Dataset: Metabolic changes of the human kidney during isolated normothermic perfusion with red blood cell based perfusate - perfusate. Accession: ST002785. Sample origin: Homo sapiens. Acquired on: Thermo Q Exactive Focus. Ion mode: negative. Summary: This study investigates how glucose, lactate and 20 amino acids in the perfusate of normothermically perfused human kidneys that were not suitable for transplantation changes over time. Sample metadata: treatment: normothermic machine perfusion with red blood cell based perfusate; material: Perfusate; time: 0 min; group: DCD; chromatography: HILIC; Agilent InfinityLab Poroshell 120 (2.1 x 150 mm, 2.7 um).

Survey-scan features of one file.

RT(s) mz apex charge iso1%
1024 78.958 1.5e5 - -
1025 78.958 8.4e4 - -
1026 120.035 1.6e5 - -
1027 78.958 1.6e5 - -
1027 175.019 1.4e5 - -
1027 76.970 6.5e4 - -
1027 125.900 3.5e4 - -
1028 130.060 3.4e4 - -
1028 161.071 3.4e4 - -
1029 78.958 1.5e5 - -
1029 175.017 1.4e5 - -
1030 174.894 1.4e5 - -
1030 143.071 8.9e4 - -
1030 118.999 5.1e4 - -
1033 119.000 5.4e4 - -
1033 175.005 3.7e4 - -
1034 174.895 1.5e5 - -
1034 76.970 6.9e4 - -
1035 175.019 1.3e5 - -
1035 119.070 5.2e4 - -
1036 78.958 1.5e5 - -
1036 115.007 1.9e5 - -
1038 162.982 8.6e4 - -
1039 130.060 3.1e4 - -
1040 174.893 1.4e5 - -
1040 78.958 1.7e5 - -
1043 174.897 6.4e4 - -
1043 175.017 1.5e5 - -
1043 78.958 1.4e5 - -
1045 119.000 5.4e4 - -
1045 130.060 3.1e4 - -
1046 76.970 6.3e4 - -
1047 358.905 4.5e4 - -
1047 78.958 1.4e5 - -
1047 119.070 5.3e4 - -
1048 125.900 3.4e4 - -
1049 228.008 3.0e4 - -
1049 175.018 1.4e5 - -
1049 119.069 5.7e4 - -
1051 185.154 3.6e4 - -
1051 101.024 1.3e5 - -
1052 92.034 2.6e5 - -
1052 156.894 3.1e4 - -
1052 78.958 1.5e5 - -
1052 105.019 1.4e5 - -
1053 175.018 1.4e5 - -
1054 174.895 1.3e5 - -
1054 119.001 5.4e4 - -
1055 218.852 2.5e5 - -
1055 234.975 1.6e5 - -
1055 78.958 1.4e5 - -
1055 292.836 1.2e5 1 16
1055 256.871 1.1e5 - -
1055 136.891 8.5e4 - -
1055 387.997 7.3e4 1 19
1055 118.927 5.8e4 - -
1055 236.971 5.7e4 - -
1055 215.859 5.4e4 - -
1055 285.919 4.9e4 - -
1055 266.908 3.7e4 - -
1055 199.850 3.5e4 - -
1055 159.939 3.2e4 - -
1055 374.807 3.2e4 - -
1055 272.883 2.2e5 - -
1055 196.895 1.4e5 - -
1055 226.860 3.1e4 - -
1056 276.879 1.2e5 - -
1057 125.900 3.0e4 - -
1058 131.071 4.2e4 - -
1059 174.894 1.4e5 - -
1060 76.970 6.6e4 - -
1060 78.958 1.4e5 - -
1060 119.000 5.2e4 - -
1060 125.900 3.2e4 - -
1060 130.060 3.0e4 - -
1062 174.896 1.1e5 - -
1063 119.069 5.3e4 - -
1063 125.900 3.5e4 - -
1063 159.102 5.0e4 - -
1064 78.958 1.4e5 - -
1064 360.957 8.7e4 - -
1064 130.060 3.5e4 - -
1064 174.907 3.2e4 - -
1065 175.018 1.4e5 - -
1065 115.007 1.9e5 - -
1068 174.894 1.4e5 - -
1068 119.000 5.2e4 - -
1068 78.958 1.3e5 - -
1068 76.970 6.4e4 - -
1069 175.018 1.3e5 - -
1070 174.893 1.2e5 - -
1070 119.000 5.1e4 - -
1071 174.895 1.4e5 - -
1072 175.019 1.3e5 - -
1072 119.070 5.4e4 - -
1073 174.893 1.3e5 - -
1073 130.060 3.7e4 - -
1074 175.017 1.3e5 - -
1074 76.970 6.5e4 - -
1074 119.069 5.4e4 - -
1076 119.001 5.1e4 - -
1076 175.019 1.4e5 - -
1076 119.070 5.5e4 - -
1077 207.138 2.9e4 - -
1077 125.900 3.6e4 - -
1078 174.893 1.3e5 - -
1079 78.959 1.1e5 - -
1079 76.970 6.5e4 - -
1079 145.050 3.8e4 - -
1080 78.958 1.5e5 - -
1080 76.970 6.3e4 - -
1081 175.018 1.3e5 - -
1081 78.958 1.5e5 - -
1083 115.007 1.9e5 - -
1083 169.086 3.0e4 - -
1084 122.025 3.6e4 - -
1084 156.895 2.9e4 - -
1085 76.970 6.5e4 - -
1085 125.900 3.2e4 - -
1085 228.009 3.2e4 - -
1086 174.893 1.3e5 - -
1086 118.999 5.3e4 - -
1086 78.959 1.1e5 - -
1086 229.001 8.0e4 - -
1087 105.019 1.5e5 - -
1088 349.098 8.2e4 - -
1088 374.865 3.4e4 - -
1088 174.907 3.1e4 - -
1089 78.958 1.3e5 - -
1089 119.069 5.6e4 - -
1090 117.056 4.0e4 - -
1090 125.900 3.1e4 - -
1091 115.040 1.5e5 - -
1093 78.958 1.2e5 - -
1094 76.970 7.0e4 - -
1094 119.070 4.8e4 - -
1094 305.875 3.1e4 - -
1095 76.970 7.0e4 - -
1096 175.015 5.1e4 - -
1096 118.999 4.5e4 - -
1097 78.958 1.3e5 - -
1097 174.895 1.1e5 - -
1099 174.895 1.1e5 - -
1099 175.020 8.8e4 - -
1100 385.006 3.5e4 - -
1101 118.999 4.9e4 - -
1101 130.060 3.0e4 - -
1102 185.118 3.2e4 - -
1102 119.069 5.5e4 - -
1103 175.020 9.2e4 - -
1103 119.070 4.9e4 - -
1104 174.895 1.0e5 - -
1104 167.987 4.8e4 - -
1104 130.060 3.3e4 - -
1106 76.970 6.9e4 - -
1108 171.102 1.6e5 - -
1108 174.893 8.7e4 - -
1108 118.999 4.7e4 - -
1109 228.003 1.0e5 - -
1110 175.020 8.2e4 - -
1110 372.970 4.8e4 - -
1110 119.070 4.7e4 - -
1110 125.900 3.1e4 - -
1110 136.991 6.9e4 - -
1110 119.000 5.3e4 - -
1111 430.836 7.6e4 1 22
1111 138.019 6.7e4 - -
1112 119.069 5.4e4 - -
1112 434.832 3.6e4 - -
1114 174.892 6.8e4 - -
1114 148.973 4.0e4 - -
1114 140.986 1.1e5 - -
1116 420.924 3.0e4 - -
1116 167.983 2.1e5 - -
1116 168.980 1.5e5 - -
1116 173.071 5.8e4 - -
1116 79.956 3.3e4 - -
1117 334.848 2.4e5 1 19
1117 332.083 1.6e5 - -
1117 245.015 1.1e5 - -
1117 151.061 4.6e4 - -
1118 384.903 3.0e4 - -
1118 342.947 4.5e4 - -
1119 76.970 7.7e4 - -
1119 174.895 8.0e4 - -
1119 125.900 3.7e4 - -
1120 412.826 4.2e4 - -
1120 749.124 3.2e4 - -
1121 130.060 3.0e4 - -
1122 119.001 5.3e4 - -
1122 294.993 1.5e5 - -
1124 157.005 1.1e5 - -
1124 175.019 7.4e4 - -
1124 119.070 5.0e4 - -
1125 390.877 5.7e4 - -
1125 156.005 1.8e5 - -
1125 348.103 1.3e5 - -
1125 253.933 9.7e4 - -
1125 331.910 7.9e4 - -
1125 125.900 3.6e4 - -
